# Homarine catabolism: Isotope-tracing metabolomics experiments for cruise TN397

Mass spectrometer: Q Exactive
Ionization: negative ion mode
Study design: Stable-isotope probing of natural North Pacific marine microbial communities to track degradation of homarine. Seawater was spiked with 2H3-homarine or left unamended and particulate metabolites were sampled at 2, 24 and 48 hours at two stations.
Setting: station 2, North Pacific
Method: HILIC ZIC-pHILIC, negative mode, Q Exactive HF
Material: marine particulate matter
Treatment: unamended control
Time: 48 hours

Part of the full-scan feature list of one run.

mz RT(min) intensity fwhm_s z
152.0458 1.75 9.6e4 59 -
151.0618 1.75 9.5e4 23 -
139.0505 1.75 9.3e4 24 -
191.0934 1.75 8.6e4 22 -
112.0394 1.75 8.2e4 22 -
68.0243 1.75 8.0e4 30 -
146.0545 1.75 8.0e4 39 -
84.0444 1.75 7.7e4 62 -
93.0448 1.75 6.7e4 26 -
211.0736 1.75 6.7e4 11 -
187.0733 1.75 6.3e4 22 -
123.9050 1.75 4.5e4 13 -
112.9846 1.77 1.8e5 6 -
330.2041 1.77 6.1e4 14 -
229.1558 1.79 3.6e5 9 1
129.0548 1.79 3.5e5 11 -
300.1820 1.79 2.4e5 8 -
227.0925 1.79 1.2e5 10 -
160.0837 1.79 7.7e4 10 -
119.0494 1.79 7.3e4 10 -
127.0756 1.79 6.0e4 9 -
79.0290 1.80 1.3e5 35 -
96.0081 1.80 1.2e5 11 -
94.0400 1.80 1.2e5 27 -
179.0344 1.80 1.0e5 13 -
125.0712 1.80 9.4e4 15 -
213.0889 1.80 9.3e4 13 -
109.0509 1.80 9.0e4 14 -
176.0825 1.80 7.7e4 16 -
199.0735 1.80 6.8e4 33 -
116.0343 1.80 4.8e4 12 -
176.0572 1.80 4.7e4 20 -
300.1931 1.82 8.2e4 20 -
255.0877 1.83 3.7e5 6 -
61.0016 1.83 2.4e5 7 -
97.0100 1.83 9.9e4 19 -
239.1058 1.83 9.3e4 6 -
174.0668 1.83 8.9e4 47 -
101.0346 1.83 8.0e4 13 -
228.0891 1.83 7.2e4 9 -
125.0598 1.83 7.1e4 9 -
61.0053 1.83 6.2e4 6 -
237.0893 1.83 5.2e4 28 -
133.0399 1.85 1.3e5 9 -
72.9919 1.85 1.2e5 5 -
188.0574 1.85 7.3e4 17 -
224.9850 1.86 3.0e5 5 -
187.1336 1.86 6.0e4 6 -
89.0134 1.88 2.4e5 13 -
189.0777 1.88 2.0e5 13 -
61.0270 1.88 1.1e5 48 -
199.0068 1.88 1.1e5 5 -
156.0560 1.88 1.0e5 39 -
158.0716 1.88 9.6e4 48 -
166.0617 1.88 5.7e4 7 -
108.0452 1.88 5.6e4 9 -
157.0116 1.88 5.2e4 6 -
191.0570 1.88 4.9e4 10 -
93.0083 1.89 2.7e5 16 -
137.0235 1.89 2.6e5 5 -
183.1022 1.89 8.6e4 13 -
146.0464 1.89 8.3e4 23 -
196.0625 1.89 6.8e4 26 -
93.0277 1.89 5.9e4 15 -
99.0553 1.91 5.8e4 18 -
93.0196 1.92 9.4e4 10 -
107.0492 1.92 9.1e4 24 -
123.0190 1.92 7.2e4 44 -
247.1122 1.92 6.0e4 9 -
163.0394 1.94 1.6e5 5 -
171.0115 1.95 3.7e5 5 -
138.0188 1.95 1.4e5 12 -
305.1245 1.95 1.3e5 7 -
215.1399 1.95 9.7e4 6 -
165.0187 1.95 7.7e4 8 -
159.1020 1.95 6.3e4 6 -
113.0598 2.00 8.1e4 12 -
249.1779 2.00 6.2e4 9 -
213.0436 2.00 5.3e4 5 -
131.0705 2.01 2.3e5 6 -
219.0523 2.01 1.9e5 6 -
357.2147 2.01 6.6e4 14 -
241.0722 2.01 5.7e4 4 -
129.0297 2.01 5.2e4 9 -
110.0237 2.04 7.1e4 22 -
90.9702 2.04 4.8e4 13 -
245.1034 2.06 1.4e5 9 -
141.0186 2.07 7.5e4 8 -
196.0282 2.07 7.4e4 5 -
155.0706 2.07 5.8e4 4 -
173.1178 2.09 2.1e5 6 -
109.0649 2.09 7.7e4 5 -
227.1402 2.10 1.1e5 11 -
210.0785 2.10 7.5e4 11 -
193.1078 2.12 1.9e5 8 -
68.0243 2.12 6.8e4 5 -
136.0508 2.13 5.5e5 14 -
150.0665 2.13 3.8e5 13 -
108.0193 2.13 2.6e5 6 -
177.0777 2.13 1.9e5 17 -
107.0370 2.13 1.6e5 10 -
293.1512 2.13 1.5e5 12 -
154.0866 2.13 1.2e5 37 -
117.0195 2.13 1.1e5 6 -
199.1049 2.13 7.4e4 15 -
176.0825 2.13 6.8e4 9 -
72.9920 2.13 5.9e4 6 -
99.0553 2.13 5.2e4 11 -
227.2020 2.13 5.0e4 8 -
118.0401 2.15 5.0e5 42 -
157.0513 2.15 4.2e5 18 1
171.0670 2.15 3.5e5 12 -
186.0780 2.15 3.2e5 13 -
108.0557 2.15 2.8e5 20 -
134.0715 2.15 2.3e5 12 -
174.0779 2.15 1.4e5 18 -
185.0824 2.15 1.4e5 8 -
104.0244 2.15 1.2e5 5 -
200.0939 2.15 1.2e5 14 -
225.0892 2.15 9.8e4 24 -
213.0890 2.15 9.2e4 8 -
211.0735 2.15 8.0e4 6 -
293.1766 2.15 6.8e4 17 -
228.0889 2.15 6.7e4 12 -
237.0894 2.15 6.6e4 7 -
230.1048 2.15 6.6e4 7 -
176.0572 2.15 6.5e4 7 -
201.0891 2.15 5.8e4 10 -
147.0305 2.15 5.5e4 13 -
112.0142 2.15 5.1e4 14 -
61.0016 2.16 4.2e5 10 -
115.0390 2.16 2.9e5 6 -
61.0360 2.16 1.0e5 14 -
247.1190 2.16 9.1e4 7 -
105.0547 2.16 7.7e4 10 -
215.1181 2.16 7.4e4 13 -
164.8992 2.18 1.2e5 7 -
175.0018 2.18 1.1e5 4 -
115.0292 2.18 7.7e4 11 -
82.9599 2.18 6.3e4 14 -
100.0030 2.18 4.4e4 7 -
162.9023 2.19 2.1e5 6 -
241.0729 2.19 1.1e5 13 -
183.0670 2.19 8.8e4 46 -
142.0402 2.19 8.6e4 16 -
283.1191 2.19 8.4e4 8 -
179.0345 2.19 8.3e4 8 -
121.0591 2.19 7.0e4 14 -
134.0588 2.19 6.0e4 9 -
226.9562 2.19 5.5e4 6 -
237.1245 2.21 3.7e5 131 -
261.1346 2.21 8.4e4 5 -
80.9157 2.21 8.3e4 12 -
191.0934 2.21 8.0e4 15 -
169.0507 2.21 6.9e4 18 -
119.0354 2.21 6.5e4 8 -
283.2647 2.22 5.1e5 396 -
93.0179 2.22 2.1e5 5 -
239.1401 2.22 9.3e4 33 -
169.0864 2.22 8.5e4 8 -
115.0139 2.22 5.2e4 8 -
219.0880 2.22 4.6e4 12 -
93.0003 2.24 3.9e5 5 -
74.9896 2.24 3.0e5 5 -
92.0206 2.24 2.8e5 5 -
235.1090 2.24 1.8e5 8 -
61.9695 2.24 5.0e4 8 -
227.1043 2.25 5.1e4 8 -
199.0610 2.27 2.4e5 5 -
201.0771 2.27 1.1e5 15 -
302.1725 2.27 1.1e5 5 -
343.1992 2.27 1.0e5 7 -
156.9958 2.27 9.5e4 5 -
111.0442 2.27 5.8e4 9 -
350.1727 2.27 4.7e4 5 -
231.1351 2.28 3.4e5 6 -
187.0609 2.28 3.3e5 5 -
111.0077 2.28 2.3e5 5 -
208.1103 2.28 2.2e5 6 -
173.0452 2.28 2.0e5 5 -
159.1020 2.28 2.0e5 5 -
99.0441 2.28 1.9e5 5 -
190.0539 2.28 1.7e5 4 -
373.2098 2.28 1.3e5 5 -
158.0816 2.28 8.8e4 4 -
141.0548 2.28 7.0e4 5 -
155.0352 2.28 6.9e4 15 -
113.0598 2.28 6.0e4 9 -
187.1084 2.30 3.8e5 4 -
117.0547 2.30 2.0e5 4 -
258.1464 2.30 2.0e5 5 -
146.0452 2.30 1.8e5 5 -
143.0706 2.30 1.4e5 7 -
157.0864 2.30 1.2e5 5 -
219.0808 2.30 1.2e5 4 -
115.0504 2.30 7.3e4 16 -
143.0350 2.30 6.7e4 24 -
97.0285 2.30 5.7e4 5 -
357.0621 2.31 3.4e5 4 -
129.0548 2.31 2.3e5 6 -
